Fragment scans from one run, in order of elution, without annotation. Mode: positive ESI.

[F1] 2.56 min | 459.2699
dominant (over 50%): m/z 263.1382
intermediate (10 to 50%): m/z 360.1917 169.1335 70.0663 197.1284 361.2009 264.1490
minor (up to 10%): m/z 348.1849 166.0853 229.1551 126.0607 170.1402 245.1331 127.0879

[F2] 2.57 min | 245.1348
dominant (over 50%): m/z 154.0734 120.0824
intermediate (10 to 50%): m/z 153.0680 98.0580
minor (up to 10%): m/z 172.1164 103.0553 173.1126 121.0935 125.0698 70.0560 199.1150 112.0962 149.0818 160.1241

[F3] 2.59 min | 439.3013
dominant (over 50%): m/z 229.1546 326.2085
intermediate (10 to 50%): m/z 211.1440 183.1484 70.0667
minor (up to 10%): m/z 230.1580 86.0974 327.2107 195.1146 98.0587 184.1568 116.0728 212.1487 167.1190

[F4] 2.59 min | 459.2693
dominant (over 50%): m/z 263.1405 360.1893
intermediate (10 to 50%): m/z 169.1336 197.1258 361.1969 195.1133 264.1445 98.0578
minor (up to 10%): m/z 229.1537 170.1371 70.0664 166.0915 213.1263 349.1824

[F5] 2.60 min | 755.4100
dominant (over 50%): m/z 229.1548 440.2483 212.1035
intermediate (10 to 50%): m/z 184.1070 441.2516 230.1555
minor (up to 10%): m/z 316.1461 213.1080 423.2206 86.0983 527.2458 355.1628 195.0776 472.2382

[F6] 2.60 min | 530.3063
dominant (over 50%): m/z 229.1543
intermediate (10 to 50%): m/z 217.1308 155.0799 230.1608 302.1471 70.0675 127.0926 286.1713 371.1951 386.8915
minor (up to 10%): m/z 120.0812 337.2218 383.2294 284.1098

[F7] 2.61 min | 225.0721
dominant (over 50%): m/z 179.0583
intermediate (10 to 50%): m/z 207.0576 180.0606 152.0502 208.0592
minor (up to 10%): m/z 178.0301 70.0675 182.0667 171.0500 153.0374

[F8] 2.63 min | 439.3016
dominant (over 50%): m/z 229.1543 326.2082
intermediate (10 to 50%): m/z 211.1449 183.1487 327.2125 230.1568
minor (up to 10%): m/z 86.0969 70.0661 98.0613 184.1512 212.1479 195.1145 167.1258 116.0705

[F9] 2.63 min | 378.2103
dominant (over 50%): m/z 167.0798 229.1524 86.0958
intermediate (10 to 50%): m/z 212.1043 70.0671 184.1068 309.1439 157.0590 203.0707 230.1507 175.0683 193.1296 239.1358 115.0568

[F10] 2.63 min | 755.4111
dominant (over 50%): m/z 229.1543 440.2520 212.1036
intermediate (10 to 50%): m/z 441.2506 316.1494
minor (up to 10%): m/z 230.1565 527.2455 203.0644 343.1976 184.1088 309.1497 413.1985 213.1053 167.0815

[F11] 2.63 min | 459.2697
dominant (over 50%): m/z 263.1380 360.1898
intermediate (10 to 50%): m/z 169.1317 197.1284 264.1417 70.0673 361.2024 72.0821
minor (up to 10%): m/z 167.1156 348.1855 362.1873 366.9700 273.1635 382.1290

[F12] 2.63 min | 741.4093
dominant (over 50%): m/z 230.1138 512.2891
intermediate (10 to 50%): m/z 155.0786 365.2220 337.2255 484.2931 183.1452 302.1489 231.1163 485.2956 120.0797 217.1370 284.1385 252.1316

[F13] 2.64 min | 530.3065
dominant (over 50%): m/z 229.1564
intermediate (10 to 50%): m/z 155.0821 217.1299 127.0829 274.1546 252.1442
minor (up to 10%): m/z 245.1282 383.2313 302.1503 263.1389 120.0880 287.1427 169.0550 399.1931

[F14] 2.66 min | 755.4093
dominant (over 50%): m/z 229.1530 440.2495
intermediate (10 to 50%): m/z 212.1018 230.1591 309.1515
minor (up to 10%): m/z 441.2490 288.1572 184.1049 442.2411 203.0608 482.2083 167.0803 116.0711 310.1418

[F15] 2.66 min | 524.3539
dominant (over 50%): m/z 169.1327 197.1265
intermediate (10 to 50%): m/z 185.1643 213.1545 312.1947 310.2104 116.0721 215.1384
minor (up to 10%): m/z 425.2694 409.2821 173.1313 326.2094 311.2202 426.2725

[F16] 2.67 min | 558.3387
dominant (over 50%): m/z 263.1404 360.1924
intermediate (10 to 50%): m/z 264.1413 361.1938 199.1411 213.0839
minor (up to 10%): m/z 229.1512 214.0956 231.1015 195.1113 459.2360 172.1001 97.0754 434.1744

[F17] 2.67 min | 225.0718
dominant (over 50%): m/z 179.0592
intermediate (10 to 50%): m/z 207.0573 180.0581 153.0472
minor (up to 10%): m/z 183.0564 128.0519 197.0731 170.0589 156.1512 208.0616 126.9724 171.0577 178.0465 154.0003

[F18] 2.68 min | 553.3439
dominant (over 50%): m/z 229.1560 326.2105
intermediate (10 to 50%): m/z 200.1412 344.1772 228.1339 213.1187 211.1392
minor (up to 10%): m/z 230.1600 327.2160 195.1070 439.1886 183.1443 297.0602 378.3130

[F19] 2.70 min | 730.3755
dominant (over 50%): m/z 244.1672
intermediate (10 to 50%): m/z 217.1346 340.1332 226.1541
minor (up to 10%): m/z 245.1593 147.1129 488.2885 167.0788 129.1027 218.1368 459.2053 243.0870 391.2295 489.2956

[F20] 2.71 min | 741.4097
dominant (over 50%): m/z 230.1133 484.2930 512.2875 337.2211 365.2165
intermediate (10 to 50%): m/z 231.1138 240.1771 513.2980 371.2114 725.3638 415.2197 211.1417 366.2174 596.3262

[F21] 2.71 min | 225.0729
dominant (over 50%): m/z 179.0622
intermediate (10 to 50%): m/z 207.0563 152.0519 180.0626 208.0605 197.0753 170.0648 181.0822
minor (up to 10%): m/z 155.0621 159.0638 153.0686 131.0407 196.0861 128.0494

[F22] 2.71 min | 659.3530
dominant (over 50%): m/z 344.1808
intermediate (10 to 50%): m/z 227.1033 169.0977 199.1095 491.2475 245.1277 229.1212 316.1649
minor (up to 10%): m/z 374.1750 213.1267 345.1876 247.1229 346.1873 228.1036

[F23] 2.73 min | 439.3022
dominant (over 50%): m/z 211.1456 183.1503
intermediate (10 to 50%): m/z 229.1560 326.2097 324.2291 212.1493 116.0731
minor (up to 10%): m/z 184.1520 70.0686 86.0973 230.1567 98.0617

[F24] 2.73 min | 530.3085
dominant (over 50%): m/z 229.1578 155.0805
intermediate (10 to 50%): m/z 383.2298 286.1771 217.1318 127.0859
minor (up to 10%): m/z 230.1622 120.0801 245.1294 284.1419 270.1501 302.1534 70.0675 303.1481

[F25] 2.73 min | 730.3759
dominant (over 50%): m/z 244.1658
intermediate (10 to 50%): m/z 217.1353 340.1324 488.2906 226.1560
minor (up to 10%): m/z 487.2020 147.1085 245.1634 70.0697 459.2035 218.1340 373.2120 215.0924 391.2327

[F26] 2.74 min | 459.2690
dominant (over 50%): m/z 263.1395 360.1909
intermediate (10 to 50%): m/z 361.1929 169.1378 70.0659 195.1151 364.2108
minor (up to 10%): m/z 110.0743 276.1111 152.0221 141.1362 246.0900 343.2412 191.0765

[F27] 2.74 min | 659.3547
dominant (over 50%): m/z 344.1827
intermediate (10 to 50%): m/z 227.1035 169.0961 199.1077 141.1035 345.1859 229.1185
minor (up to 10%): m/z 491.2460 316.1671 247.1307 346.1880 374.1676 326.1760 120.0819

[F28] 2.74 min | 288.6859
dominant (over 50%): m/z 110.0735
intermediate (10 to 50%): m/z 178.1330 223.1550 251.1528 70.0685 206.1261 116.0719 224.1598
minor (up to 10%): m/z 181.1123 179.1375 149.1051 123.0608 138.0656 166.0653

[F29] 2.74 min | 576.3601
dominant (over 50%): m/z 223.1550 211.1462 251.1502
intermediate (10 to 50%): m/z 326.2092 183.1492 178.1340 229.1530 110.0743 327.2094
minor (up to 10%): m/z 116.0703 86.0961 234.1230 206.1277 224.1539

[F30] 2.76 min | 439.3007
dominant (over 50%): m/z 211.1457 183.1502
intermediate (10 to 50%): m/z 229.1544 116.0717 326.2078 70.0661 184.1531
minor (up to 10%): m/z 86.0968 212.1480 324.2321 327.2101 296.2446 98.0604 216.1806

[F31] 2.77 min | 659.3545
dominant (over 50%): m/z 344.1823
intermediate (10 to 50%): m/z 227.1037 169.0983 199.1091 229.1188 345.1832 141.1032 659.3448
minor (up to 10%): m/z 491.2520 316.1678 217.1340 245.1246 120.0821 247.1259

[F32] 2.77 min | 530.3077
dominant (over 50%): m/z 229.1560
intermediate (10 to 50%): m/z 155.0824 127.0895 230.1609 286.1743 383.2332 217.1341 245.1297 120.0834 302.1583 183.1521
minor (up to 10%): m/z 256.1448 284.1367 211.1451

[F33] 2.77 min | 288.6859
dominant (over 50%): m/z 110.0728 223.1554 178.1341
intermediate (10 to 50%): m/z 251.1521 70.0667 116.0742 95.0595
minor (up to 10%): m/z 234.1492 86.0984 166.0690 220.1391 224.1553 138.0678 206.1314

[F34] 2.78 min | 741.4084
dominant (over 50%): m/z 230.1142
intermediate (10 to 50%): m/z 337.2223 484.2986 741.3984 512.2883 155.0832 217.1358 365.2192 183.1470 594.3147 231.1141 302.1456 285.2021
minor (up to 10%): m/z 120.0814

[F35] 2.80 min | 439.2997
dominant (over 50%): m/z 229.1559 183.1487 211.1427 326.2083
intermediate (10 to 50%): m/z 184.1487 70.0698 116.0728 167.1551 230.1640
minor (up to 10%): m/z 108.0576 212.1541 330.0971 181.1306 187.0541

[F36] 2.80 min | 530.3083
dominant (over 50%): m/z 229.1565
intermediate (10 to 50%): m/z 155.0807 127.0892 286.1762 230.1573 120.0829 217.1365
minor (up to 10%): m/z 284.1411 183.1509 128.0886 245.1312 252.1378 156.0793 383.2300

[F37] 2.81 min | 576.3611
dominant (over 50%): m/z 211.1447 223.1565 251.1526
intermediate (10 to 50%): m/z 183.1505 178.1351 326.2104 461.2845 110.0724 224.1585
minor (up to 10%): m/z 184.1489 229.1562 116.0716 70.0675 327.2117

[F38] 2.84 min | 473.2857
dominant (over 50%): m/z 229.1562
intermediate (10 to 50%): m/z 217.1333 230.1569 70.0665 120.0796 218.1385 376.2345
minor (up to 10%): m/z 246.1244 165.1009 199.1058 245.1229 225.0454 269.1129 86.0901

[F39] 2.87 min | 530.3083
dominant (over 50%): m/z 229.1544
intermediate (10 to 50%): m/z 127.0875 155.0818 286.1754 230.1566 120.0815
minor (up to 10%): m/z 383.2245 302.1508 217.1359 245.1277 70.0661 284.1368 156.0882 183.1532

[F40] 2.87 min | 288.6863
dominant (over 50%): m/z 178.1329 110.0725 223.1537
intermediate (10 to 50%): m/z 251.1475 116.0707 111.0734 224.1598 179.1341 70.0652
minor (up to 10%): m/z 95.0624 252.1501 174.0805 181.1130 86.0979

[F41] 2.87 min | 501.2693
dominant (over 50%): m/z 230.1144
intermediate (10 to 50%): m/z 155.0815 229.0994 337.2210 183.1466 261.1251 217.1387 399.2000 204.1350 233.1271 213.0865 245.1220 184.0783 231.1153

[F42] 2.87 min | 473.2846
dominant (over 50%): m/z 229.1544
intermediate (10 to 50%): m/z 217.1368 218.1331 230.1624 245.1370 247.0521 183.1490
minor (up to 10%): m/z 263.1391 376.2256 204.1156 70.0673 215.1362 326.1362 181.1387

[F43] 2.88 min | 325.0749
dominant (over 50%): m/z 172.0446 190.0341
intermediate (10 to 50%): m/z 146.0279 94.0663 173.0393 144.0431 127.0444 155.0781
minor (up to 10%): m/z 102.0417 191.0420 225.0546 221.0756 176.1130 211.0889

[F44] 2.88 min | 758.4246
dominant (over 50%): m/z 344.1805
intermediate (10 to 50%): m/z 227.1031 217.1342 345.1885 588.3013 229.1150 245.1339 326.1707 491.2434
minor (up to 10%): m/z 268.1620 70.0620 387.2456 199.1145 244.1214

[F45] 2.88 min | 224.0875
dominant (over 50%): m/z 179.0615 207.0551
intermediate (10 to 50%): m/z 196.0862 180.0565 197.0724
minor (up to 10%): m/z 180.1194 153.0529 208.0582 181.0790 152.0564

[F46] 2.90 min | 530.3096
dominant (over 50%): m/z 229.1563
intermediate (10 to 50%): m/z 155.0823 127.0875
minor (up to 10%): m/z 230.1575 284.1405 120.0811 274.1560 183.1506 70.0660 217.1348 156.0860 302.1515

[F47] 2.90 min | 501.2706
dominant (over 50%): m/z 230.1146
intermediate (10 to 50%): m/z 183.1479 337.2258 155.0845 213.0849 233.1312 120.0817 136.0782 252.1308 245.1289 217.1359 70.0662 261.1261 204.1412

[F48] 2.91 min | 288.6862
dominant (over 50%): m/z 110.0729 178.1332
intermediate (10 to 50%): m/z 223.1568 116.0729 251.1444 70.0659 111.0732 179.1402
minor (up to 10%): m/z 86.0978 95.0642 206.1320 224.1543 87.1042 190.0424

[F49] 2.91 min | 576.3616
dominant (over 50%): m/z 211.1470 223.1544 183.1498
intermediate (10 to 50%): m/z 251.1521 229.1552 326.2038 116.0688 178.1354 433.2989 110.0709 461.2962
minor (up to 10%): m/z 212.1480 252.1675 327.2193

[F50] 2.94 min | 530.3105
dominant (over 50%): m/z 229.1559
intermediate (10 to 50%): m/z 127.0884 155.0819
minor (up to 10%): m/z 230.1567 284.1401 120.0812 274.1559 183.1500 70.0679 302.1521 217.1351 128.0875 376.2210

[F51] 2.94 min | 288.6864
dominant (over 50%): m/z 110.0721 178.1342 223.1550
intermediate (10 to 50%): m/z 251.1479 116.0715 70.0674 224.1560 93.0458 206.1296 86.0977
minor (up to 10%): m/z 183.1517 252.1535 233.1387 138.0711

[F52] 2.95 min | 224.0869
dominant (over 50%): m/z 179.0621
intermediate (10 to 50%): m/z 207.0539 180.0659
minor (up to 10%): m/z 208.0575 152.0531 224.0838 153.0535 197.0755 181.0788 196.0864 120.0462 129.0453 171.0606 130.0360

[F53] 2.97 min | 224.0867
dominant (over 50%): m/z 179.0596
intermediate (10 to 50%): m/z 207.0570 181.0757 197.0740
minor (up to 10%): m/z 153.0441 180.0604 208.0540 224.0830 171.0546 152.0446 182.0718 103.0356 170.0594 155.0588

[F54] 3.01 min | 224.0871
dominant (over 50%): m/z 179.0608
intermediate (10 to 50%): m/z 207.0572 197.0705
minor (up to 10%): m/z 180.0626 208.0541 152.0498 153.0409 128.0521 181.0662 178.0467 182.0789 198.0764 129.0421 224.0897

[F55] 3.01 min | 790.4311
dominant (over 50%): m/z 383.2279
intermediate (10 to 50%): m/z 229.1553 286.1760 261.1255 530.2943 233.1312
minor (up to 10%): m/z 384.2376 337.2184 262.1152 302.1463 155.0813 408.1889 627.3491 120.0809

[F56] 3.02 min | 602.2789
dominant (over 50%): m/z 217.1319
intermediate (10 to 50%): m/z 340.1345 245.1300 116.0712 246.1284 167.0761 312.1432 257.0963 160.0380 360.1903 568.2750 267.1294
minor (up to 10%): m/z 313.1688 360.3215

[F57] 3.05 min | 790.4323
dominant (over 50%): m/z 383.2284 229.1549
intermediate (10 to 50%): m/z 384.2303 286.1748 155.0794 245.1325 233.1269 261.1240 530.2924
minor (up to 10%): m/z 408.1913 390.1792 562.2587 287.1885 120.0790

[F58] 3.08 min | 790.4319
dominant (over 50%): m/z 383.2288 229.1548
intermediate (10 to 50%): m/z 286.1750 233.1260 261.1215 384.2261
minor (up to 10%): m/z 120.0808 530.2949 155.0840 245.1298 390.1749 562.2604 234.1349 252.1291

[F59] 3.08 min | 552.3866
dominant (over 50%): m/z 229.1540 211.1434
intermediate (10 to 50%): m/z 183.1467
minor (up to 10%): m/z 324.2275 230.1621 342.2342 126.0549 278.2295 193.1360 255.1719 70.0641 86.0958 194.1363 233.1382

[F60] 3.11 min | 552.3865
dominant (over 50%): m/z 229.1552
intermediate (10 to 50%): m/z 211.1440 183.1495 230.1555
minor (up to 10%): m/z 324.2266 70.0672 184.1532 126.0542 212.1482 308.1957 98.0638 86.0958 421.2739 439.2851

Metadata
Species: Pseudomonas aeruginosa
Acquired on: microTOF LC
Genotype: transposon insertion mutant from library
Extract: ethyl acetate/methanol
Strain: PA14
Study: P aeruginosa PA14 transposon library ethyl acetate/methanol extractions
